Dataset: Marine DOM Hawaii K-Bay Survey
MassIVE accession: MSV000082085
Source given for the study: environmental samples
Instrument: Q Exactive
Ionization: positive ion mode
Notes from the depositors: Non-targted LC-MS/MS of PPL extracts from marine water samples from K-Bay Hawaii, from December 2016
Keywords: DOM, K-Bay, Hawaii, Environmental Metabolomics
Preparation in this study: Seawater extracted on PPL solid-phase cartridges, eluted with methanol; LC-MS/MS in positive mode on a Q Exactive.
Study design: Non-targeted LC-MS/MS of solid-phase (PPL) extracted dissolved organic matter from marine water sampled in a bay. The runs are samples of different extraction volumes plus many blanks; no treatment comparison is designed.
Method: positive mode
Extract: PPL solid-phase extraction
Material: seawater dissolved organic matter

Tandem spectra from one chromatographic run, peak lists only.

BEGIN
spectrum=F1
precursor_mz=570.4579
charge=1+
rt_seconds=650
85.1013 / 0.26
87.0442 / 0.07
89.0598 / 1.00
99.1168 / 0.03
111.1169 / 0.03
117.0909 / 0.04
133.0859 / 0.68
134.0892 / 0.04
177.1122 / 0.20
221.1385 / 0.03
283.1751 / 0.03
371.2275 / 0.10
553.4329 / 0.09
554.4344 / 0.04
END

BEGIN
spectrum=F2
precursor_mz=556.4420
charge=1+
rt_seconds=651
80.9479 / 0.05
85.1013 / 0.16
87.0442 / 0.22
89.0598 / 1.00
90.0630 / 0.04
90.9767 / 0.06
117.0910 / 0.09
133.0859 / 0.59
177.1122 / 0.18
216.9233 / 0.08
226.9510 / 0.05
257.2472 / 0.07
371.2280 / 0.06
539.4155 / 0.06
END

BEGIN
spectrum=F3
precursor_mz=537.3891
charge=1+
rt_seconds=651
90.9768 / 0.10
129.9877 / 0.20
226.9511 / 0.07
235.1423 / 0.08
251.1363 / 0.25
265.9624 / 0.16
279.1676 / 0.08
281.2946 / 0.29
282.2780 / 1.00
283.2811 / 0.18
299.3051 / 0.17
335.2300 / 0.19
363.2270 / 0.11
379.2578 / 0.20
END

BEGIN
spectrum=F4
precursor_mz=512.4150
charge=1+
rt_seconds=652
85.1013 / 0.17
87.0442 / 0.04
89.0598 / 1.00
90.0630 / 0.05
97.1012 / 0.04
117.0910 / 0.05
133.0859 / 0.56
134.0892 / 0.04
177.1122 / 0.19
257.2469 / 0.06
327.2010 / 0.10
447.3468 / 0.04
495.3888 / 0.10
496.3928 / 0.05
END

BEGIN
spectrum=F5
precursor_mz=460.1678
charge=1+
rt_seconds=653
81.0699 / 0.04
90.9768 / 0.04
93.0701 / 0.04
95.0856 / 0.05
107.0855 / 0.04
109.1014 / 0.04
119.0855 / 0.19
129.9878 / 0.04
180.0995 / 0.16
310.2748 / 0.08
318.2401 / 0.43
319.2444 / 0.10
332.2556 / 1.00
333.2592 / 0.30
END

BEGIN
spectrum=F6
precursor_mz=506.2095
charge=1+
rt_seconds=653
81.0702 / 0.04
83.0858 / 0.02
87.0439 / 0.03
89.0599 / 0.07
90.9772 / 0.03
109.1011 / 0.03
133.0862 / 0.05
320.2554 / 0.25
321.2585 / 0.07
371.1629 / 0.51
378.2980 / 1.00
379.3010 / 0.31
439.1493 / 0.05
506.2106 / 0.13
END

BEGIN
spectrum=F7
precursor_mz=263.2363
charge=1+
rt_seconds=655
81.0701 / 0.68
93.0699 / 0.15
95.0856 / 0.73
107.0855 / 0.13
109.1012 / 0.49
121.1011 / 0.18
123.1168 / 0.23
133.1011 / 0.16
135.1168 / 0.13
137.1324 / 0.13
147.1169 / 0.13
161.1325 / 0.12
245.2262 / 0.36
263.2366 / 1.00
END

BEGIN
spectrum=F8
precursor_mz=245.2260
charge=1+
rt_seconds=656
81.0701 / 0.12
91.0543 / 0.10
93.0699 / 0.10
95.0856 / 0.15
105.0698 / 0.10
119.0855 / 0.15
121.1011 / 0.17
133.1012 / 0.25
147.1168 / 0.21
161.1326 / 0.24
163.1481 / 0.12
175.1481 / 0.16
189.1635 / 0.11
245.2266 / 1.00
END

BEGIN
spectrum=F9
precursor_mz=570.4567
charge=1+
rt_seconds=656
85.1013 / 0.22
87.0441 / 0.06
89.0598 / 1.00
90.0630 / 0.04
117.0909 / 0.05
133.0859 / 0.73
134.0892 / 0.05
177.1121 / 0.21
183.2107 / 0.04
221.1385 / 0.04
371.2274 / 0.12
447.3492 / 0.04
553.4322 / 0.08
554.4355 / 0.04
END

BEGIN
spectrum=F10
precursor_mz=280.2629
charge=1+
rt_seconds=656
81.0701 / 0.86
83.0857 / 0.54
95.0856 / 1.00
97.1012 / 0.40
109.1012 / 0.74
119.0855 / 0.24
121.1012 / 0.30
123.1168 / 0.37
133.1012 / 0.32
147.1169 / 0.27
245.2263 / 0.69
263.2366 / 0.74
264.2399 / 0.24
280.2631 / 0.60
END

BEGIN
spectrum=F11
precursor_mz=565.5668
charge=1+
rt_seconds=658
184.8884 / 0.02
226.9513 / 0.03
281.2946 / 0.31
282.2779 / 0.97
283.2820 / 0.21
299.3049 / 0.24
300.3090 / 0.05
309.3255 / 0.28
310.3089 / 1.00
311.3130 / 0.24
327.3366 / 0.22
328.3404 / 0.05
357.1468 / 0.17
565.5660 / 0.12
END

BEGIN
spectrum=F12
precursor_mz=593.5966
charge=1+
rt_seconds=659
309.3257 / 0.33
310.3089 / 1.00
311.3129 / 0.25
327.3362 / 0.20
328.3410 / 0.04
357.1472 / 0.07
593.5917 / 0.07
END

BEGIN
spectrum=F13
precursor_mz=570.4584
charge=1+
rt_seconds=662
85.1012 / 0.09
87.0441 / 0.10
89.0598 / 1.00
133.0859 / 0.71
177.1122 / 0.23
193.1017 / 0.09
283.1753 / 0.03
299.0612 / 0.03
350.9387 / 0.08
352.9373 / 0.07
371.2275 / 0.16
529.1331 / 0.05
530.1363 / 0.06
553.4304 / 0.03
END

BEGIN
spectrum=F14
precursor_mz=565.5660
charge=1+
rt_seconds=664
158.9642 / 0.02
226.9515 / 0.03
281.2946 / 0.31
282.2780 / 1.00
283.2820 / 0.21
299.3048 / 0.21
300.3080 / 0.05
309.3257 / 0.29
310.3089 / 0.97
311.3130 / 0.25
327.3365 / 0.20
328.3399 / 0.06
565.5663 / 0.11
END

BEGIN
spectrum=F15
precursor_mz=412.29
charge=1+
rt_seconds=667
109.1010 / 0.02
115.0749 / 0.03
345.2361 / 0.02
371.1626 / 0.90
372.1659 / 0.28
376.3186 / 1.00
377.3217 / 0.33
412.2909 / 0.05
END

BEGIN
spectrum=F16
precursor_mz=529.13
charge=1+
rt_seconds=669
83.0855 / 0.02
87.0442 / 0.02
89.0598 / 0.02
90.9767 / 0.06
158.9644 / 0.04
226.9527 / 0.02
250.1777 / 0.12
280.2625 / 0.05
312.2892 / 0.10
320.2557 / 0.50
320.2933 / 0.02
334.2712 / 0.74
462.1841 / 0.04
529.1348 / 1.00
END

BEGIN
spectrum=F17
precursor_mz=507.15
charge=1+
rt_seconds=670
90.9766 / 0.05
130.0778 / 0.10
196.9962 / 0.10
220.1246 / 0.06
221.1273 / 0.04
236.9909 / 0.28
265.1219 / 0.28
266.1248 / 0.08
297.1477 / 0.08
371.1626 / 1.00
372.1659 / 0.28
399.1782 / 0.08
439.1476 / 0.08
475.1276 / 0.05
END

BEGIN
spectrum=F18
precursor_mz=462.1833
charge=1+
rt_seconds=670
83.0857 / 0.03
90.9767 / 0.30
95.0855 / 0.04
97.1012 / 0.03
158.9641 / 0.19
226.9520 / 0.06
280.2632 / 0.14
281.2665 / 0.04
312.2887 / 0.22
313.2913 / 0.06
320.2557 / 0.75
321.2592 / 0.20
334.2713 / 1.00
335.2745 / 0.29
END

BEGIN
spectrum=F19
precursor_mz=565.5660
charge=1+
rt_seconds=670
90.9766 / 0.19
158.9642 / 0.21
226.9516 / 0.39
281.2946 / 0.31
282.2779 / 1.00
283.2818 / 0.21
299.3048 / 0.23
300.3088 / 0.05
309.3257 / 0.28
310.3088 / 0.93
311.3129 / 0.24
327.3364 / 0.22
328.3410 / 0.05
565.5670 / 0.13
END

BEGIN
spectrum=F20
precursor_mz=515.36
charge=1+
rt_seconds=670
90.9767 / 0.15
107.9667 / 0.10
145.1862 / 0.01
158.9641 / 0.14
175.9544 / 0.01
201.9165 / 0.01
226.9514 / 0.18
234.1463 / 0.01
243.9410 / 0.07
310.9745 / 0.01
487.8551 / 0.01
515.3550 / 1.00
END

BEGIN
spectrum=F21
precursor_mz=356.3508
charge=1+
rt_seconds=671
81.0700 / 0.23
83.0856 / 0.36
95.0856 / 0.29
97.1012 / 0.43
109.1012 / 0.19
111.1168 / 0.24
114.0913 / 0.13
121.1011 / 0.16
135.1167 / 0.23
149.1325 / 0.16
303.3040 / 0.21
321.3142 / 0.33
338.3411 / 1.00
339.3451 / 0.36
END

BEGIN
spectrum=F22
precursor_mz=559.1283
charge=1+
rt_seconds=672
82.9451 / 0.07
90.9767 / 0.20
114.9274 / 0.04
123.8520 / 0.03
158.9635 / 0.08
218.9198 / 0.14
226.9518 / 0.21
424.8333 / 0.04
443.2148 / 0.04
448.3601 / 0.04
559.1326 / 1.00
END

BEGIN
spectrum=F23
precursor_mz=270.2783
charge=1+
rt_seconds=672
135.0027 / 0.12
158.1539 / 0.40
159.1574 / 0.04
270.2788 / 1.00
END

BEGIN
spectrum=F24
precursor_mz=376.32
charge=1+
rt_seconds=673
100.0755 / 0.04
156.1384 / 0.44
376.3190 / 1.00
END

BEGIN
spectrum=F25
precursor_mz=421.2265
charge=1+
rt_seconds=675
80.9479 / 0.05
85.1013 / 0.04
89.0597 / 0.16
90.9767 / 0.06
133.0858 / 0.09
146.9817 / 0.09
158.9639 / 0.04
195.1225 / 0.18
216.9229 / 0.03
321.1433 / 0.07
341.2663 / 1.00
342.2696 / 0.28
377.3257 / 0.06
421.2324 / 0.23
END

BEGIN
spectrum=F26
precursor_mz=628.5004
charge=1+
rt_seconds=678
83.0856 / 0.03
85.1013 / 0.16
87.0443 / 0.12
89.0597 / 1.00
90.9765 / 0.03
97.1010 / 0.03
117.0909 / 0.05
131.0337 / 0.04
133.0858 / 0.62
177.1118 / 0.19
221.1358 / 0.05
357.1483 / 0.10
447.3450 / 0.05
587.5531 / 0.13
END

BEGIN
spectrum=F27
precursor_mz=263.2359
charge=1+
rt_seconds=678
81.0700 / 0.58
93.0699 / 0.11
95.0855 / 0.61
107.0857 / 0.11
109.1013 / 0.36
121.1010 / 0.21
123.1167 / 0.18
133.1015 / 0.13
147.1163 / 0.10
149.1328 / 0.10
175.1478 / 0.11
245.2263 / 0.27
246.2297 / 0.12
263.2365 / 1.00
END

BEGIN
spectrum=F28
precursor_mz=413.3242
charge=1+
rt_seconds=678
90.9766 / 0.02
107.9670 / 0.02
371.1632 / 0.04
372.1660 / 0.33
373.1611 / 0.13
413.3247 / 1.00
END

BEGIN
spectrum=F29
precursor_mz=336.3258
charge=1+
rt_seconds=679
81.0700 / 0.87
83.0857 / 0.58
90.9766 / 0.25
93.0700 / 0.27
95.0855 / 1.00
97.1013 / 0.51
109.1012 / 0.72
121.1011 / 0.32
123.1167 / 0.36
133.1012 / 0.25
135.1167 / 0.29
301.2883 / 0.45
319.2992 / 0.73
336.3256 / 0.27
END

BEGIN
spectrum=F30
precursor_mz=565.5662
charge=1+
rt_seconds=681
90.9766 / 0.13
158.9643 / 0.14
226.9516 / 0.25
281.2947 / 0.34
282.2779 / 1.00
283.2818 / 0.22
299.3047 / 0.25
309.3256 / 0.28
310.3085 / 0.97
311.3130 / 0.27
327.3364 / 0.22
328.3398 / 0.06
371.1631 / 0.09
565.5663 / 0.14
END

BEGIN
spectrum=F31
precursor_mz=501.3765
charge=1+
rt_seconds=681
89.0599 / 0.02
90.9764 / 0.03
129.9876 / 0.10
153.8754 / 0.02
162.9972 / 0.04
291.0766 / 0.05
347.1398 / 0.13
349.3189 / 0.03
403.2007 / 0.29
459.2675 / 0.11
501.3797 / 1.00
END

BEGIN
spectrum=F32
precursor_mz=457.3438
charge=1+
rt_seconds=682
116.0528 / 0.24
117.0554 / 0.03
118.0480 / 0.04
172.1154 / 0.20
173.1192 / 0.09
174.1102 / 0.03
177.0880 / 0.03
184.8875 / 0.04
252.8754 / 0.02
372.1649 / 0.07
373.1569 / 0.05
416.1906 / 0.23
417.1845 / 0.21
457.3472 / 1.00
END

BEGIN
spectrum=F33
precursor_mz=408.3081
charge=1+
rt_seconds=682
81.0187 / 1.00
89.0598 / 0.15
94.0263 / 0.37
136.0732 / 0.11
150.0890 / 0.15
164.1046 / 0.16
178.1201 / 0.17
192.1357 / 0.13
206.1516 / 0.14
221.1751 / 0.28
248.1618 / 0.10
250.1776 / 0.91
251.1811 / 0.16
266.1722 / 0.26
END

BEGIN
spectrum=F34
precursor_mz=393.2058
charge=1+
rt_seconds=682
89.0419 / 0.04
116.0528 / 0.79
117.0565 / 0.04
128.1434 / 0.03
156.1385 / 0.03
172.1154 / 1.00
173.1188 / 0.12
204.0875 / 0.23
205.0903 / 0.03
END

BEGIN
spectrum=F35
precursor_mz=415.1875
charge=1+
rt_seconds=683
116.0528 / 1.00
117.0568 / 0.05
119.0855 / 0.08
172.1154 / 0.94
173.1189 / 0.11
204.0879 / 0.02
210.0922 / 0.02
243.0718 / 0.03
300.1423 / 0.02
374.1638 / 0.02
415.1879 / 0.64
END

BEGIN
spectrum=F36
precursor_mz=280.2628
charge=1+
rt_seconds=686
81.0701 / 0.82
83.0857 / 0.49
95.0855 / 1.00
97.1012 / 0.43
109.1013 / 0.56
119.0856 / 0.24
121.1010 / 0.28
123.1167 / 0.35
133.1011 / 0.34
147.1170 / 0.23
161.1327 / 0.22
245.2262 / 0.57
263.2365 / 0.59
280.2631 / 0.43
END

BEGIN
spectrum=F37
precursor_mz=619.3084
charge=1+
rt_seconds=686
142.9386 / 0.01
239.0865 / 0.01
499.3607 / 0.11
500.3643 / 0.05
539.3572 / 0.01
619.3092 / 1.00
END

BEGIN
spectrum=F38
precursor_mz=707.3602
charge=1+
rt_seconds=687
80.9481 / 0.01
86.0973 / 0.01
107.9669 / 0.01
110.1246 / 0.01
273.2129 / 0.01
371.1631 / 0.10
372.1671 / 0.04
373.1602 / 0.01
399.2646 / 0.01
495.2642 / 0.01
587.4125 / 0.12
588.4180 / 0.06
707.3619 / 1.00
END

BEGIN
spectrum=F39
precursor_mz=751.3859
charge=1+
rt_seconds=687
87.0441 / 0.20
90.9768 / 0.11
91.9258 / 0.02
107.9668 / 0.03
158.9646 / 0.11
204.8560 / 0.02
226.9515 / 0.19
243.9422 / 0.08
353.9299 / 0.02
371.1651 / 0.03
379.9164 / 0.02
631.4384 / 0.17
706.4990 / 0.03
751.3887 / 1.00
END

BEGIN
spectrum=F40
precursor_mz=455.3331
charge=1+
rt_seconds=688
80.9479 / 0.01
82.9450 / 0.03
107.9663 / 0.01
116.0525 / 0.03
172.1152 / 0.03
184.8886 / 0.08
252.8764 / 0.06
371.1630 / 0.52
373.1613 / 0.07
374.1628 / 0.01
415.1860 / 0.03
455.3325 / 1.00
END

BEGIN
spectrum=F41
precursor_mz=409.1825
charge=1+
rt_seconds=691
89.0420 / 0.04
116.0528 / 0.75
117.0565 / 0.04
128.1431 / 0.02
172.1154 / 1.00
173.1188 / 0.12
204.0876 / 0.22
205.0905 / 0.03
END

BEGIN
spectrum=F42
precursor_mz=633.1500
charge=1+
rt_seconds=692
90.9766 / 0.09
91.0573 / 0.01
158.9644 / 0.10
225.0606 / 0.01
226.9517 / 0.16
292.8228 / 0.01
308.0451 / 0.01
355.0642 / 0.01
358.0676 / 0.01
362.9267 / 0.01
371.1638 / 0.10
372.1665 / 0.02
429.1207 / 0.01
633.1503 / 1.00
END

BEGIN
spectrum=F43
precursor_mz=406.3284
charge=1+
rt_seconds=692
135.0032 / 0.09
184.8888 / 0.02
360.3238 / 0.82
361.3277 / 0.29
406.3293 / 1.00
END

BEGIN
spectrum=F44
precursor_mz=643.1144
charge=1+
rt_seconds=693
87.0441 / 0.11
89.0598 / 0.05
90.9768 / 0.09
133.0864 / 0.02
158.9645 / 0.05
226.9516 / 0.03
371.1627 / 1.00
372.1664 / 0.25
439.1502 / 0.30
440.1530 / 0.07
507.1379 / 0.04
END

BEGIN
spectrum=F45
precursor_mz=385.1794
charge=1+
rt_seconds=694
95.0856 / 0.03
107.9669 / 0.21
181.9500 / 0.05
324.3269 / 0.42
325.3279 / 0.05
339.3487 / 0.05
385.1786 / 1.00
END

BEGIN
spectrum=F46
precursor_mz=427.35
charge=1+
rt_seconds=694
80.9438 / 0.01
81.0075 / 0.01
90.9767 / 0.12
107.9668 / 0.06
109.0797 / 0.01
120.9879 / 0.01
139.0646 / 0.01
169.9696 / 0.01
169.9842 / 0.01
325.1585 / 0.01
383.8116 / 0.01
386.1823 / 0.14
387.1777 / 0.07
427.3456 / 1.00
END

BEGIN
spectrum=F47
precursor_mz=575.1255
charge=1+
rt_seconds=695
90.9766 / 0.02
371.1628 / 1.00
372.1660 / 0.26
439.1500 / 0.23
440.1534 / 0.06
END

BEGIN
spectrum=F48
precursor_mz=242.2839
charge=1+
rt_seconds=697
85.1013 / 0.16
86.1048 / 0.01
90.9767 / 0.11
97.0471 / 0.01
106.9506 / 0.04
107.9668 / 0.32
175.0339 / 0.02
175.9538 / 0.01
181.8231 / 0.01
184.8890 / 0.01
201.1141 / 0.01
242.2841 / 1.00
END

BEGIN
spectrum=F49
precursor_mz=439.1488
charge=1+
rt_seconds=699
82.9452 / 0.04
87.0441 / 0.29
90.9768 / 0.04
107.9670 / 0.02
158.9638 / 0.02
218.9203 / 0.02
357.1470 / 0.06
371.1627 / 1.00
372.1661 / 0.29
399.1982 / 0.16
END

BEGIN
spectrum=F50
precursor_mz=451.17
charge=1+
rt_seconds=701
80.9479 / 0.29
89.0599 / 0.22
90.9766 / 0.25
112.0869 / 0.04
133.0854 / 0.06
133.1497 / 0.04
142.9386 / 0.18
155.0700 / 0.06
162.9983 / 0.25
195.1226 / 0.14
216.9224 / 0.06
343.1307 / 0.05
383.1844 / 1.00
384.1866 / 0.41
END

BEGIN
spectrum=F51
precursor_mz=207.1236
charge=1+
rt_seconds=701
80.9480 / 0.05
83.0605 / 0.17
84.0447 / 0.05
124.0869 / 0.26
148.0869 / 0.30
149.0708 / 0.09
149.1072 / 0.04
150.0665 / 0.07
165.1136 / 1.00
166.0975 / 0.37
166.1171 / 0.08
167.0805 / 0.06
190.0978 / 0.07
207.1239 / 0.30
END

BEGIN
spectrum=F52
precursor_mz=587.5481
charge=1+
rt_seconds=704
80.9481 / 0.02
87.0441 / 0.01
90.9766 / 0.04
158.9642 / 0.03
162.9979 / 0.01
216.9226 / 0.05
226.9513 / 0.04
385.1783 / 0.27
453.1646 / 0.05
587.5486 / 1.00
END

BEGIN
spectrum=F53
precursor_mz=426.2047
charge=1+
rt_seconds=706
142.9386 / 0.04
385.1785 / 1.00
386.1817 / 0.32
END

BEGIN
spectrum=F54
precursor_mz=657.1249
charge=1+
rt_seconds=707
89.0598 / 0.06
90.9767 / 0.09
133.0858 / 0.03
158.9640 / 0.07
216.9221 / 0.02
226.9513 / 0.06
385.1784 / 1.00
386.1817 / 0.27
453.1660 / 0.27
454.1690 / 0.08
521.1519 / 0.03
END

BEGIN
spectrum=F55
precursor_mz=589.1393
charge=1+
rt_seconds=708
90.9767 / 0.04
216.9230 / 0.02
226.9518 / 0.02
385.1785 / 1.00
386.1816 / 0.29
453.1656 / 0.22
454.1677 / 0.07
END

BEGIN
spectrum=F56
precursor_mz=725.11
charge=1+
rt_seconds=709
87.0440 / 0.09
90.9766 / 0.08
158.9640 / 0.05
226.9519 / 0.07
385.1784 / 1.00
386.1821 / 0.24
453.1656 / 0.28
454.1685 / 0.11
521.1541 / 0.11
522.1581 / 0.03
685.4395 / 0.09
END

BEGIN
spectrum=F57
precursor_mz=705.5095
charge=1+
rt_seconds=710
90.9768 / 0.17
129.9874 / 0.08
158.9644 / 0.07
162.9980 / 0.18
226.9512 / 0.18
265.9610 / 0.06
298.9707 / 0.07
327.0771 / 0.29
385.1782 / 0.26
423.2328 / 0.06
439.2618 / 0.06
453.2173 / 0.06
579.3561 / 0.07
705.5126 / 1.00
END

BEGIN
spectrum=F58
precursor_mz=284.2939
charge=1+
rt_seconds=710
80.9480 / 0.08
85.1012 / 0.01
90.9766 / 0.09
102.0913 / 0.01
107.9668 / 0.19
116.1069 / 0.02
130.1230 / 0.01
158.9641 / 0.02
175.9544 / 0.02
240.2312 / 0.01
243.2874 / 0.05
284.2944 / 1.00
END

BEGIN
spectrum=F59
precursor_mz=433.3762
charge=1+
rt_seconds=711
90.9768 / 0.45
129.9878 / 0.06
158.9637 / 0.21
162.9979 / 0.58
226.9506 / 0.22
228.9563 / 0.08
230.9852 / 0.25
289.2205 / 0.05
393.2987 / 0.20
433.3757 / 1.00
END

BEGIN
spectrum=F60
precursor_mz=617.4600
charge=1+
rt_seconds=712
90.9766 / 0.03
124.1503 / 0.03
178.0350 / 0.03
226.9514 / 0.05
374.8851 / 0.04
385.1782 / 0.05
413.2090 / 0.07
426.4518 / 0.04
530.2994 / 0.04
617.4641 / 1.00
END

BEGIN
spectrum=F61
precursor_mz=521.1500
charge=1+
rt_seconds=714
87.0441 / 0.05
90.9766 / 0.05
91.0574 / 0.11
167.0554 / 0.13
169.0516 / 0.05
299.0609 / 0.21
300.0614 / 0.13
301.0587 / 0.27
302.0597 / 0.06
346.9739 / 0.08
385.1786 / 1.00
386.1819 / 0.31
453.1659 / 0.08
481.2842 / 0.15
END

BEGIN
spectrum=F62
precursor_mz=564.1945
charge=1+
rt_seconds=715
90.9767 / 0.11
107.9667 / 0.06
209.1169 / 0.27
210.1207 / 0.11
237.1125 / 0.24
238.1146 / 0.05
280.2612 / 0.05
281.2950 / 0.29
282.2790 / 1.00
299.3041 / 0.22
309.3254 / 0.35
310.3095 / 0.98
327.3367 / 0.21
371.1617 / 0.03
END

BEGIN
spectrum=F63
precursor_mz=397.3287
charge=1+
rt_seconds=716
76.9721 / 0.01
90.9767 / 0.04
107.9668 / 0.08
155.8582 / 0.01
158.9641 / 0.01
162.9986 / 0.01
192.9416 / 0.01
357.1471 / 0.12
379.3141 / 0.05
380.3155 / 0.01
397.3294 / 1.00
END

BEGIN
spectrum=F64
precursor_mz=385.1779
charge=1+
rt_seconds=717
86.9873 / 0.01
87.9768 / 0.01
90.9767 / 0.02
107.9668 / 0.06
181.9506 / 0.02
321.8036 / 0.01
324.3267 / 0.10
325.3302 / 0.02
385.1785 / 1.00
END

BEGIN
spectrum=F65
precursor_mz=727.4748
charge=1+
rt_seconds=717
85.1013 / 0.03
184.8901 / 0.04
226.9523 / 0.03
293.1880 / 0.02
294.3476 / 0.03
371.0160 / 0.02
371.1615 / 0.04
533.2376 / 0.03
541.1200 / 0.02
586.7773 / 0.03
686.4384 / 0.12
687.4387 / 0.09
727.4776 / 1.00
END

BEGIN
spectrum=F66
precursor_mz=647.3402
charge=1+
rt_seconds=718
142.9384 / 0.01
239.0866 / 0.02
265.1013 / 0.01
527.3919 / 0.12
528.3940 / 0.05
647.3407 / 1.00
END

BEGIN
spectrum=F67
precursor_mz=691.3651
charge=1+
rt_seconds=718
80.9480 / 0.02
90.9768 / 0.03
142.1585 / 0.01
158.9639 / 0.01
216.9230 / 0.01
226.9517 / 0.02
239.0873 / 0.01
305.6914 / 0.01
329.2434 / 0.01
465.2197 / 0.01
528.3911 / 0.01
571.4171 / 0.12
572.4207 / 0.05
691.3670 / 1.00
END

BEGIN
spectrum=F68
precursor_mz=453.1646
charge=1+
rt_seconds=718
80.9480 / 0.03
90.9766 / 0.05
371.1627 / 0.27
372.1664 / 0.07
385.1786 / 1.00
386.1819 / 0.24
413.2094 / 0.19
413.2665 / 0.08
END

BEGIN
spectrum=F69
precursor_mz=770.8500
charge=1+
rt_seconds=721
90.9767 / 0.37
158.9642 / 0.50
226.9516 / 1.00
227.9547 / 0.05
294.9386 / 0.04
362.9265 / 0.20
430.9138 / 0.12
END

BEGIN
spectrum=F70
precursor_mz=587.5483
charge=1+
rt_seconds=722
80.9481 / 0.02
81.0312 / 0.01
87.0442 / 0.09
90.9767 / 0.03
158.9638 / 0.02
162.9981 / 0.01
216.9230 / 0.03
226.9519 / 0.03
252.1574 / 0.02
282.2787 / 0.01
298.9708 / 0.01
385.1783 / 0.31
453.1667 / 0.08
587.5490 / 1.00
END

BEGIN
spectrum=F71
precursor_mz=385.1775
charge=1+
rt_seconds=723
90.9768 / 0.01
107.9668 / 0.04
181.9500 / 0.02
190.1884 / 0.01
324.3255 / 0.10
325.3292 / 0.02
339.0676 / 0.01
385.1787 / 1.00
END

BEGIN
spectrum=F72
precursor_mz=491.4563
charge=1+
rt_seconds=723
81.0702 / 0.02
95.0854 / 0.03
210.1853 / 1.00
211.1888 / 0.17
227.2120 / 0.21
228.2148 / 0.03
474.4315 / 0.04
491.4602 / 0.02
END

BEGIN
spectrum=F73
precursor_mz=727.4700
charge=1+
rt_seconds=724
90.9766 / 0.24
184.8890 / 0.34
197.2062 / 0.14
252.8761 / 0.35
320.8645 / 0.33
385.1795 / 0.17
455.1634 / 0.18
456.8341 / 0.17
458.4933 / 0.16
605.7621 / 0.18
686.4397 / 1.00
694.4684 / 0.18
END

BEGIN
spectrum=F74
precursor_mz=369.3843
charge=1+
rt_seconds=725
80.9480 / 0.07
90.9766 / 0.15
104.0085 / 0.03
107.9668 / 0.10
158.9641 / 0.03
324.3257 / 1.00
325.3288 / 0.34
369.3839 / 0.63
END

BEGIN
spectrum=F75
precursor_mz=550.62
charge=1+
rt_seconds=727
87.0442 / 0.16
268.2646 / 0.02
281.2945 / 0.02
282.2794 / 0.08
295.3096 / 0.02
296.2942 / 0.06
298.3470 / 0.06
299.3485 / 0.02
310.3108 / 0.02
383.0970 / 0.02
415.2797 / 0.10
509.3159 / 0.36
510.3194 / 0.20
550.6280 / 1.00
END

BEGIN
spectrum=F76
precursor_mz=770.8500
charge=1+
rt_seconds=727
90.9767 / 0.30
158.9642 / 0.48
226.9516 / 1.00
227.9547 / 0.05
294.9381 / 0.04
362.9263 / 0.22
430.9151 / 0.08
END

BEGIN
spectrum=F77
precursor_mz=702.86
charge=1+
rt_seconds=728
87.0440 / 0.03
90.9766 / 0.39
158.9642 / 0.52
226.9516 / 1.00
227.9548 / 0.05
294.9382 / 0.05
362.9261 / 0.20
430.9155 / 0.05
END

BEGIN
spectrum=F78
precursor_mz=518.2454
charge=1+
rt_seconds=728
87.0442 / 0.03
90.9767 / 0.02
336.3261 / 0.08
368.3517 / 0.09
376.3186 / 1.00
377.3218 / 0.42
390.3342 / 0.65
391.3374 / 0.25
END

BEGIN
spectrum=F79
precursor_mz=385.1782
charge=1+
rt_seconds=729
90.9766 / 0.04
107.9668 / 0.23
171.1048 / 0.04
181.9496 / 0.06
209.0907 / 0.03
228.2467 / 0.03
324.3266 / 0.22
325.3263 / 0.05
385.1789 / 1.00
END

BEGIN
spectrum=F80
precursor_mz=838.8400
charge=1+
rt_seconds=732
87.0442 / 0.06
90.9766 / 0.28
158.9641 / 0.46
226.9516 / 1.00
227.9557 / 0.05
294.9391 / 0.05
362.9264 / 0.26
430.9135 / 0.15
END

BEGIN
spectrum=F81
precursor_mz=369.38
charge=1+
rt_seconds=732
80.9482 / 0.08
87.9770 / 0.02
90.9768 / 0.12
104.0079 / 0.03
107.9670 / 0.12
147.0146 / 0.02
158.9642 / 0.06
324.3257 / 1.00
325.3292 / 0.33
369.3839 / 0.68
END

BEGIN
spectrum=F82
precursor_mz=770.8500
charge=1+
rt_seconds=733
90.9767 / 0.35
158.9641 / 0.52
226.9516 / 1.00
227.9547 / 0.05
294.9380 / 0.05
362.9265 / 0.24
430.9134 / 0.12
END

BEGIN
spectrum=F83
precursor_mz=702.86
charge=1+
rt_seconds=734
87.0441 / 0.02
90.9766 / 0.39
158.9642 / 0.54
226.9516 / 1.00
227.9547 / 0.05
294.9375 / 0.05
362.9265 / 0.21
430.9140 / 0.05
END

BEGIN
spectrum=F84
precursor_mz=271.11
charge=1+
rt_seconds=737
90.9769 / 0.04
91.9266 / 0.07
98.9410 / 0.04
124.0873 / 0.05
126.9318 / 0.03
135.0027 / 0.97
148.0864 / 0.13
149.0709 / 0.04
162.9979 / 0.25
184.8892 / 0.06
225.1094 / 0.08
230.1400 / 1.00
231.1238 / 0.32
254.2466 / 0.19
END

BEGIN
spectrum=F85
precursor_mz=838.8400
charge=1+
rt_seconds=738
87.0443 / 0.06
90.9766 / 0.27
158.9641 / 0.44
226.9516 / 1.00
227.9550 / 0.04
294.9384 / 0.07
362.9267 / 0.28
430.9137 / 0.20
498.8993 / 0.03
END

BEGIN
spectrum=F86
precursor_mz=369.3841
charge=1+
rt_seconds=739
80.9481 / 0.08
87.9770 / 0.02
90.9767 / 0.14
104.0081 / 0.02
107.9666 / 0.10
324.3258 / 1.00
325.3296 / 0.30
369.3839 / 0.55
END

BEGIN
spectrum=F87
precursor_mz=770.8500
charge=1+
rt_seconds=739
90.9766 / 0.32
158.9642 / 0.42
226.9516 / 1.00
227.9552 / 0.04
294.9376 / 0.04
362.9266 / 0.24
430.9135 / 0.09
END

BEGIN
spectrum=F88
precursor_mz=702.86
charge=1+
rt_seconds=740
87.0441 / 0.03
90.9766 / 0.41
158.9641 / 0.56
226.9515 / 1.00
227.9550 / 0.04
294.9377 / 0.06
362.9262 / 0.17
430.9132 / 0.05
END

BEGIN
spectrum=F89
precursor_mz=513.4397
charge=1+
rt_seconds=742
90.9769 / 0.04
91.9259 / 0.04
106.9509 / 0.03
158.9653 / 0.03
174.9383 / 0.04
226.9524 / 0.03
242.9264 / 0.10
283.2646 / 0.03
288.8833 / 0.02
447.9996 / 0.02
513.4405 / 1.00
END

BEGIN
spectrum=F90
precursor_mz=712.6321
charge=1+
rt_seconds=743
90.9766 / 0.01
91.9278 / 0.01
431.3609 / 0.29
432.3639 / 0.09
457.3764 / 0.25
458.3794 / 0.08
712.6326 / 1.00
END

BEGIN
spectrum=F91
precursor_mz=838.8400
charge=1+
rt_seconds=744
87.0441 / 0.06
90.9767 / 0.28
158.9641 / 0.47
226.9516 / 1.00
227.9549 / 0.04
294.9395 / 0.06
362.9263 / 0.26
363.9304 / 0.02
430.9137 / 0.22
498.8999 / 0.02
END
